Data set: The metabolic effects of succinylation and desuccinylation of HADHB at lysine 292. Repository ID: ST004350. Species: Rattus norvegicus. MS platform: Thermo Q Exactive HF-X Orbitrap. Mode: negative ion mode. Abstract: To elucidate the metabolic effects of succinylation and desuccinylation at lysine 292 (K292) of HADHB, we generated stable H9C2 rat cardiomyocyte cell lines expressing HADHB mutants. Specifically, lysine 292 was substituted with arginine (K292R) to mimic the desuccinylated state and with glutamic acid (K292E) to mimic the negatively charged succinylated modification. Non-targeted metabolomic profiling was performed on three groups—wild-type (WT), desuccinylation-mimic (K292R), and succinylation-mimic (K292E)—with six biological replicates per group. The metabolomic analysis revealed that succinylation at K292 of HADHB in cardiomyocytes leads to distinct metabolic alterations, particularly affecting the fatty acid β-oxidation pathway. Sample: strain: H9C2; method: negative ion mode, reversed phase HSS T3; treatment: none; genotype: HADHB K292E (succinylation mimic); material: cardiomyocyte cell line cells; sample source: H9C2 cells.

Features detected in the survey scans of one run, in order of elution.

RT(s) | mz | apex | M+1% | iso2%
469 | 134.0348 | 2.8e6 | - | -
469 | 159.0666 | 2.7e6 | - | -
469 | 407.2482 | 2.5e6 | 34 | 17
469 | 91.0292 | 2.4e6 | - | -
469 | 205.0728 | 2.2e6 | - | -
469 | 109.0395 | 2.2e6 | - | -
469 | 158.0461 | 2.1e6 | - | -
469 | 124.0506 | 2.0e6 | - | -
469 | 107.0242 | 1.8e6 | - | -
469 | 104.0245 | 1.5e6 | - | -
469 | 188.0934 | 1.3e6 | - | -
469 | 143.0351 | 1.3e6 | - | -
469 | 237.0894 | 1.2e6 | - | -
469 | 144.0560 | 1.1e6 | - | -
469 | 293.2478 | 1.1e6 | - | -
469 | 94.0036 | 8.9e5 | - | -
469 | 148.0510 | 8.9e5 | - | -
469 | 146.0713 | 8.7e5 | - | -
469 | 182.0457 | 8.0e5 | - | -
469 | 170.0461 | 7.0e5 | - | -
469 | 142.0402 | 6.9e5 | - | -
469 | 467.0327 | 6.7e5 | - | -
469 | 132.0190 | 6.5e5 | - | -
469 | 368.3168 | 6.4e5 | - | -
469 | 150.0296 | 5.0e5 | - | -
469 | 226.0836 | 5.0e5 | - | -
469 | 123.0554 | 4.9e5 | - | -
469 | 301.0229 | 4.8e5 | - | -
470 | 337.3113 | 3.1e6 | 27 | -
470 | 184.0621 | 2.0e6 | - | -
470 | 340.2854 | 2.0e6 | - | -
470 | 121.0284 | 1.1e6 | - | -
470 | 115.0390 | 9.0e5 | - | -
470 | 171.1015 | 8.9e5 | - | -
470 | 157.1220 | 8.7e5 | - | -
470 | 242.1755 | 8.6e5 | - | -
470 | 233.1534 | 8.0e5 | - | -
470 | 381.3366 | 6.9e5 | - | -
470 | 596.5229 | 6.1e5 | - | -
470 | 95.0240 | 6.0e5 | - | -
470 | 284.2676 | 5.5e5 | - | -
470 | 99.0189 | 4.7e5 | - | -
470 | 752.5547 | 4.7e5 | - | -
470 | 383.3518 | 4.3e5 | - | -
470 | 356.2882 | 4.3e5 | - | -
470 | 134.0715 | 4.2e5 | - | -
471 | 422.2240 | 2.0e6 | - | -
471 | 313.2748 | 1.8e6 | - | -
471 | 776.5633 | 6.7e5 | - | -
471 | 571.4932 | 8.0e5 | - | -
472 | 172.0619 | 5.6e6 | - | -
472 | 90.0085 | 4.3e6 | - | -
472 | 84.0081 | 4.2e6 | - | -
472 | 132.0555 | 4.0e6 | - | -
472 | 198.0779 | 2.4e6 | - | -
472 | 163.0616 | 2.3e6 | - | -
472 | 108.0193 | 1.9e6 | - | -
472 | 122.0349 | 1.6e6 | - | -
472 | 211.0729 | 1.5e6 | - | -
472 | 183.0665 | 1.4e6 | - | -
472 | 200.0936 | 1.4e6 | - | -
472 | 173.0461 | 1.3e6 | - | -
472 | 161.0454 | 1.0e6 | - | -
472 | 175.0613 | 9.5e5 | - | -
472 | 349.2401 | 9.1e5 | - | -
472 | 148.0617 | 8.6e5 | - | -
472 | 160.0620 | 8.5e5 | - | -
472 | 188.0569 | 7.5e5 | - | -
472 | 266.1156 | 7.4e5 | - | -
472 | 189.0775 | 5.4e5 | - | -
472 | 214.0725 | 5.2e5 | - | -
472 | 110.0348 | 5.1e5 | - | -
473 | 121.0506 | 3.1e6 | - | -
473 | 323.2581 | 2.0e6 | - | -
473 | 309.2431 | 1.7e6 | - | -
473 | 227.1044 | 9.7e5 | - | -
473 | 375.2570 | 6.4e5 | - | -
473 | 204.0880 | 5.8e5 | - | -
473 | 423.2257 | 5.4e5 | - | -
473 | 187.0730 | 5.2e5 | - | -
473 | 355.3224 | 4.3e5 | - | -
474 | 390.2680 | 5.6e6 | 24 | -
474 | 339.2889 | 3.1e6 | - | -
474 | 152.0009 | 3.0e6 | - | -
474 | 269.2114 | 2.8e6 | 20 | -
474 | 355.1581 | 2.4e6 | - | -
474 | 474.3608 | 1.9e6 | - | -
474 | 356.2241 | 1.2e6 | - | -
474 | 329.2680 | 1.0e6 | - | -
474 | 442.2625 | 9.4e5 | - | -
474 | 187.0615 | 7.5e5 | - | -
474 | 239.0742 | 6.8e5 | - | -
474 | 448.2734 | 5.7e5 | - | -
475 | 291.2104 | 2.5e6 | - | -
475 | 446.3309 | 2.3e6 | - | -
475 | 483.2742 | 2.1e6 | 37 | -
475 | 369.3017 | 1.5e6 | - | -
475 | 472.3457 | 1.2e6 | - | -
475 | 776.5508 | 1.2e6 | - | -
475 | 792.7480 | 9.9e5 | - | -
475 | 362.2837 | 9.5e5 | - | -
475 | 293.2836 | 9.2e5 | - | -
475 | 490.2794 | 9.1e5 | - | -
475 | 598.4982 | 8.1e5 | - | -
475 | 760.5184 | 7.9e5 | - | -
475 | 510.2914 | 6.5e5 | - | -
475 | 817.5024 | 6.4e5 | - | -
475 | 425.3639 | 4.6e5 | - | -
475 | 569.5108 | 4.5e6 | - | -
475 | 315.2526 | 3.6e6 | 19 | -
475 | 269.2492 | 3.4e6 | 24 | -
475 | 149.0082 | 3.0e6 | - | -
475 | 337.2749 | 2.7e6 | 26 | -
475 | 136.8908 | 1.4e6 | - | -
475 | 298.2200 | 1.1e6 | - | -
475 | 363.2219 | 1.1e6 | - | -
475 | 410.2023 | 1.0e6 | - | -
475 | 354.3010 | 9.9e5 | - | -
475 | 327.2894 | 8.0e5 | - | -
475 | 822.5315 | 6.6e5 | - | -
475 | 719.4787 | 5.7e5 | - | -
475 | 256.3031 | 5.0e5 | - | -
475 | 357.0772 | 4.9e5 | - | -
475 | 487.2889 | 4.6e5 | - | -
476 | 349.2518 | 5.0e6 | - | -
476 | 373.2958 | 3.0e6 | - | -
476 | 303.2317 | 2.8e6 | - | -
476 | 793.1680 | 2.1e6 | 64 | 91
476 | 225.0238 | 1.4e6 | - | -
476 | 351.2484 | 1.4e6 | - | -
476 | 447.0612 | 9.0e5 | - | -
476 | 167.0364 | 9.0e5 | - | -
476 | 790.5362 | 8.4e5 | - | -
476 | 301.2376 | 6.1e5 | - | -
477 | 355.2838 | 3.3e6 | - | -
477 | 373.0439 | 2.1e6 | 36 | -
477 | 224.0277 | 1.8e6 | - | -
477 | 721.1286 | 7.9e5 | - | -
477 | 283.1105 | 7.7e5 | - | -
477 | 225.0618 | 5.8e5 | - | -
477 | 298.0472 | 4.3e5 | - | -
478 | 319.2633 | 1.3e6 | - | -
478 | 166.0393 | 1.0e6 | - | -
478 | 595.5308 | 9.8e5 | - | -
478 | 371.0645 | 8.8e5 | - | -
478 | 447.3339 | 7.8e5 | - | -
478 | 413.2835 | 6.0e5 | - | -
478 | 723.1285 | 5.8e5 | - | -
478 | 310.2206 | 4.9e5 | - | -
478 | 572.4801 | 3.3e6 | 44 | 30
478 | 489.2788 | 3.0e6 | - | -
478 | 344.2433 | 9.1e5 | - | -
478 | 378.2142 | 6.8e5 | - | -
478 | 341.3059 | 5.9e5 | - | -
479 | 317.2234 | 3.9e6 | 25 | 25
479 | 327.2535 | 2.4e6 | - | -
479 | 341.2698 | 1.7e6 | - | -
479 | 280.0159 | 7.9e5 | - | -
479 | 321.2788 | 5.4e5 | - | -
479 | 321.2089 | 4.4e5 | - | -
480 | 351.1834 | 3.2e6 | 33 | -
480 | 375.2656 | 1.0e6 | - | -
480 | 300.0262 | 6.8e5 | - | -
480 | 144.9905 | 5.3e5 | - | -
481 | 399.3108 | 9.6e5 | - | -
481 | 596.5306 | 8.6e5 | - | -
481 | 135.0665 | 4.9e5 | - | -
481 | 375.0382 | 4.4e5 | - | -
481 | 133.0507 | 5.2e6 | - | -
481 | 120.0553 | 3.7e6 | - | -
481 | 171.0667 | 3.4e6 | - | -
481 | 109.0396 | 2.2e6 | - | -
481 | 386.2719 | 1.3e6 | - | -
481 | 161.0823 | 1.2e6 | - | -
481 | 239.1047 | 1.2e6 | - | -
481 | 188.0936 | 1.1e6 | - | -
481 | 173.0818 | 1.1e6 | - | -
481 | 185.0824 | 1.0e6 | - | -
481 | 136.0504 | 9.4e5 | - | -
481 | 174.0773 | 9.1e5 | - | -
481 | 146.0713 | 8.6e5 | - | -
481 | 227.1042 | 8.3e5 | - | -
481 | 266.1156 | 7.3e5 | - | -
481 | 134.0589 | 6.3e5 | - | -
481 | 202.0728 | 4.6e5 | - | -
481 | 332.2677 | 4.5e5 | - | -
482 | 183.0040 | 8.0e5 | - | -
482 | 363.3260 | 6.2e5 | - | -
483 | 639.5582 | 2.9e6 | 49 | -
483 | 436.2017 | 9.5e5 | - | -
483 | 544.4496 | 7.7e5 | - | -
483 | 760.5184 | 5.1e5 | - | -
484 | 613.5413 | 5.4e6 | 42 | -
484 | 383.3144 | 8.5e5 | - | -
484 | 147.0666 | 3.3e6 | - | -
484 | 182.9881 | 1.9e6 | - | -
484 | 400.2895 | 9.7e5 | - | -
484 | 353.2684 | 6.1e5 | - | -
484 | 327.2888 | 5.6e5 | - | -
484 | 150.0661 | 4.6e5 | - | -
